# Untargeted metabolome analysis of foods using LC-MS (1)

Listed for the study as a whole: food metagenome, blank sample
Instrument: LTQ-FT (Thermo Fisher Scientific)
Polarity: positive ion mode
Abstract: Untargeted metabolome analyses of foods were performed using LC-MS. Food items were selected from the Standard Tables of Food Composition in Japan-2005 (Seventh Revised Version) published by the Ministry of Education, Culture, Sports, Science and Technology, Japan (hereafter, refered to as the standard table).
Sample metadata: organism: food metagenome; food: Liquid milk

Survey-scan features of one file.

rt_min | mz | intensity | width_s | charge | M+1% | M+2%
43.81 | 798.598 | 6.1e4 | 22 | - | - | -
43.81 | 797.600 | 5.7e4 | 18 | - | - | -
43.81 | 1283.526 | 5.7e4 | 15 | - | - | -
43.81 | 1251.569 | 5.6e4 | 17 | - | - | -
43.81 | 1102.310 | 5.2e4 | 9 | - | - | -
43.81 | 692.208 | 4.6e4 | 15 | - | - | -
43.81 | 1317.632 | 4.5e4 | 15 | 2 | 135 | -
43.81 | 1461.268 | 4.1e4 | 13 | - | - | -
43.81 | 821.155 | 3.9e4 | 22 | - | - | -
43.81 | 798.778 | 3.6e4 | 28 | - | - | -
43.81 | 695.057 | 3.6e4 | 18 | - | - | -
43.81 | 1136.584 | 3.4e4 | 13 | - | - | -
43.81 | 796.927 | 3.1e4 | 15 | - | - | -
43.81 | 1343.874 | 2.8e4 | 45 | - | - | -
43.81 | 1298.817 | 2.6e4 | 9 | - | - | -
43.83 | 797.325 | 3.5e5 | 15 | 1 | 11 | -
43.83 | 796.779 | 3.2e5 | 13 | - | - | -
43.83 | 817.520 | 3.0e5 | 17 | - | - | -
43.83 | 797.416 | 2.8e5 | 11 | - | - | -
43.83 | 1095.196 | 2.6e5 | 16 | 1 | 47 | -
43.83 | 730.715 | 2.5e5 | 11 | - | - | -
43.83 | 973.617 | 2.2e5 | 15 | 3 | 260 | -
43.83 | 730.548 | 1.8e5 | 16 | 3 | 98 | -
43.83 | 1252.644 | 1.8e5 | 18 | - | - | -
43.83 | 797.506 | 1.8e5 | 9 | 1 | 28 | -
43.83 | 1096.071 | 1.8e5 | 16 | - | - | -
43.83 | 1284.386 | 1.7e5 | 20 | - | - | -
43.83 | 876.256 | 1.5e5 | 11 | 1 | 60 | 46
43.83 | 1124.096 | 1.3e5 | 18 | - | - | -
43.83 | 1284.529 | 1.2e5 | 18 | - | - | -
43.83 | 749.225 | 1.0e5 | 20 | - | - | -
43.83 | 1283.672 | 1.0e5 | 9 | 1 | 67 | -
43.83 | 999.191 | 8.3e4 | 20 | - | - | -
43.83 | 690.510 | 8.0e4 | 9 | - | - | -
43.83 | 613.789 | 7.9e4 | 17 | - | - | -
43.83 | 730.964 | 7.5e4 | 20 | - | - | -
43.83 | 692.131 | 7.4e4 | 11 | - | - | -
43.83 | 1459.930 | 7.2e4 | 18 | 3 | 283 | -
43.83 | 1102.434 | 6.9e4 | 17 | - | - | -
43.83 | 691.823 | 6.7e4 | 20 | - | - | -
